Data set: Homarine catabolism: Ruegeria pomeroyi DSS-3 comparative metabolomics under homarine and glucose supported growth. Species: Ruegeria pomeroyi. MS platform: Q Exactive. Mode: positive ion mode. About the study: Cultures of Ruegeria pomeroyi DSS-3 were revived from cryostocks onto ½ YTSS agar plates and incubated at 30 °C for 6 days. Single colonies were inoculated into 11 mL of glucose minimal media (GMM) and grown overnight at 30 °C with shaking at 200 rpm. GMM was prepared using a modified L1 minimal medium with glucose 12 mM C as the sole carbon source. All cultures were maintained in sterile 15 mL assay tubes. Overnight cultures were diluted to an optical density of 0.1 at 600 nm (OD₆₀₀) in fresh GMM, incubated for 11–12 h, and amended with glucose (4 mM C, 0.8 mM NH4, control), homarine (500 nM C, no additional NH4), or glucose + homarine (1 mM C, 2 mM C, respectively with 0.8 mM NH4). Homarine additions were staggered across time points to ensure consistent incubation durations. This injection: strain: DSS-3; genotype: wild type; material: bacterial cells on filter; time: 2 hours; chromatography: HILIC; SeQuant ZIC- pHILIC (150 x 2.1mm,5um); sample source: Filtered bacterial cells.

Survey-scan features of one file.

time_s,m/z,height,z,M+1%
121,239.1491,2.6e5,1,10
121,151.0915,2.3e5,1,10
125,370.1709,2.0e5,1,17
125,312.2017,2.2e5,1,14
127,114.0917,6.5e6,1,7
127,102.0918,7.5e5,1,6
127,284.1340,2.0e5,-,-
127,195.1228,9.5e6,1,9
127,212.1493,1.8e6,1,8
127,341.0932,5.4e5,1,12
127,133.0861,2.5e5,-,-
127,177.1122,2.0e5,-,-
128,130.0864,2.9e5,-,-
129,239.1391,5.6e5,-,-
129,284.1969,1.9e5,-,-
130,138.0914,1.9e5,1,9
131,213.0734,3.8e5,-,-
131,123.1006,2.2e5,-,-
132,126.0552,1.9e5,-,-
132,228.0979,1.9e5,1,13
133,202.1803,2.7e6,1,12
133,284.1705,1.7e6,-,-
133,267.1440,8.0e5,-,-
133,168.1232,6.6e5,-,-
133,135.0967,4.0e5,1,14
133,872.3334,3.2e5,1,38
133,249.1335,2.9e5,-,-
133,264.1080,2.0e5,-,-
133,314.1851,1.9e5,-,-
134,151.0971,1.5e6,1,6
134,100.0762,9.2e5,1,5
134,172.0969,1.9e5,-,-
135,112.0873,4.9e6,-,-
135,98.0718,4.5e6,-,-
135,97.0766,4.5e6,-,-
135,124.0871,2.5e6,-,-
135,110.0717,2.2e6,-,-
135,122.0715,2.2e6,-,-
135,136.0871,1.6e6,-,-
135,140.0819,1.3e6,-,-
135,111.0921,1.3e6,-,-
135,154.0975,1.1e6,-,-
135,95.0609,8.7e5,-,-
135,125.0824,6.6e5,-,-
135,125.0712,5.8e5,-,-
135,109.0764,5.8e5,-,-
135,126.0664,5.6e5,-,-
135,166.0976,5.3e5,-,-
135,126.1028,5.0e5,-,-
135,208.1194,4.9e5,-,-
135,169.1085,4.8e5,-,-
135,86.0607,4.3e5,-,-
135,113.0713,4.3e5,-,-
135,177.1135,4.2e5,-,-
135,99.0558,3.7e5,-,-
135,138.0663,3.7e5,-,-
135,127.0868,3.6e5,-,-
135,202.1088,3.6e5,-,-
135,115.0869,3.0e5,-,-
135,139.0866,3.0e5,-,-
135,191.0927,2.8e5,-,-
135,161.0821,2.7e5,-,-
135,514.2862,2.7e5,-,-
135,114.0665,2.7e5,-,-
135,205.1083,2.6e5,-,-
135,111.0557,2.5e5,-,-
135,233.1144,2.5e5,-,-
135,216.1244,2.5e5,-,-
135,129.1024,2.4e5,-,-
135,232.1193,2.4e5,-,-
135,188.0931,2.3e5,-,-
135,204.1242,2.3e5,-,-
135,96.0562,2.2e5,-,-
135,153.0772,2.2e5,-,-
135,100.0510,2.2e5,-,-
135,234.1349,2.1e5,-,-
135,99.0922,2.1e5,-,-
135,195.0878,1.9e5,-,-
135,218.1036,1.9e5,-,-
136,101.0714,2.3e6,-,-
136,73.0768,1.9e6,-,-
136,87.0923,8.8e5,-,-
136,103.0871,5.1e5,-,-
136,85.0767,4.4e5,-,-
136,117.0662,4.1e5,-,-
136,89.0716,3.8e5,-,-
136,102.0667,3.2e5,-,-
136,87.0559,2.2e5,-,-
136,145.0973,2.1e5,-,-
136,84.0563,1.9e5,-,-
136,164.0670,1.7e5,-,-
139,175.0977,2.4e5,-,-
140,141.1135,1.8e5,-,-
141,298.0970,2.1e5,-,-
143,276.1079,2.3e5,1,11
144,124.0395,1.1e6,-,-
147,141.1135,1.9e5,-,-
150,200.2374,8.3e5,-,-
153,101.0714,8.0e5,-,-
153,98.0718,7.5e5,-,-
153,73.0768,4.2e5,-,-
153,112.0873,3.5e5,-,-
153,87.0923,3.5e5,-,-
153,97.0766,2.3e5,-,-
154,118.0655,2.6e5,-,-
165,118.0655,2.3e5,-,-
167,123.0555,6.6e5,-,-
202,101.0713,7.5e6,-,-
202,98.0717,6.1e6,-,-
202,73.0767,3.5e6,-,-
202,112.0872,2.8e6,-,-
202,97.0765,2.6e6,-,-
202,87.0922,1.5e6,-,-
202,140.0818,1.1e6,-,-
202,124.0871,1.1e6,-,-
202,85.0766,1.0e6,-,-
202,110.0716,1.0e6,-,-
202,103.0870,9.7e5,-,-
202,137.0822,8.7e5,-,-
202,122.0715,7.9e5,-,-
202,117.0661,7.6e5,-,-
202,89.0715,6.4e5,-,-
202,154.0975,6.4e5,-,-
202,145.0972,6.2e5,-,-
202,151.0977,6.1e5,-,-
202,102.0666,6.1e5,-,-
202,115.0869,6.0e5,-,-
202,136.0870,5.7e5,-,-
202,111.0920,5.0e5,-,-
202,84.0562,4.9e5,-,-
202,127.0867,4.7e5,-,-
202,113.0712,3.7e5,-,-
202,128.0820,3.7e5,-,-
202,131.0816,3.7e5,-,-
202,126.0664,3.6e5,-,-
202,126.1027,3.3e5,-,-
202,87.0559,3.2e5,-,-
202,170.0924,3.0e5,-,-
202,125.0823,2.9e5,-,-
202,100.0510,2.9e5,-,-
202,125.0711,2.9e5,-,-
202,114.0665,2.6e5,-,-
202,152.0819,2.6e5,-,-
202,99.0557,2.5e5,-,-
202,156.0768,2.4e5,-,-
202,75.0560,2.4e5,-,-
202,138.1026,2.2e5,-,-
202,99.0921,1.9e5,-,-
202,81.0454,1.8e5,-,-
202,138.0662,1.8e5,-,-
205,171.0844,1.9e6,1,7
205,153.0739,9.3e5,1,8
219,118.0655,2.3e5,-,-
220,152.0707,2.3e5,-,-
222,170.0813,1.6e6,-,-
226,252.1092,2.5e5,1,13
230,114.0917,2.0e5,-,-
245,118.0654,2.3e5,-,-
245,61.0404,2.0e5,-,-
246,181.1273,1.8e6,1,9
247,130.1592,4.3e6,1,8
247,164.1009,5.0e5,1,11
259,114.0917,2.1e5,-,-
272,88.0763,6.2e5,1,4
275,166.0802,5.0e5,1,11
276,383.1531,3.2e5,1,17
276,118.0654,2.4e5,-,-
276,86.0607,1.9e5,-,-
285,61.0404,1.9e5,-,-
291,268.1040,1.5e7,1,11
291,269.1009,1.8e5,-,-
292,114.0917,2.3e5,-,-
297,118.0654,2.6e5,-,-
302,118.0654,2.7e5,-,-
304,136.0619,3.2e6,1,6
307,118.0654,2.7e5,-,-
315,118.0654,2.8e5,-,-
317,166.0864,1.7e6,1,9
317,120.0810,1.2e6,1,8
324,128.1311,1.8e5,-,-
326,174.1366,3.6e5,-,-
327,128.1312,1.7e5,1,12
332,143.0835,2.7e5,-,-
332,114.0917,2.4e5,-,-
341,97.0845,3.2e5,-,-
344,60.0645,2.3e5,-,-
345,277.1992,1.8e5,-,-
347,143.0834,1.4e6,-,-
347,123.1000,3.4e5,-,-
347,123.0919,1.7e5,-,-
348,142.0713,3.0e5,-,-
350,143.0834,1.9e6,-,-
350,92.0375,1.0e6,-,-
351,122.0967,3.3e6,-,-
352,97.0845,7.0e5,-,-
352,136.1122,4.9e5,-,-
353,147.0917,2.2e5,-,-
357,161.1074,1.8e5,-,-
357,164.1435,1.8e5,-,-
358,261.1211,2.1e5,-,-
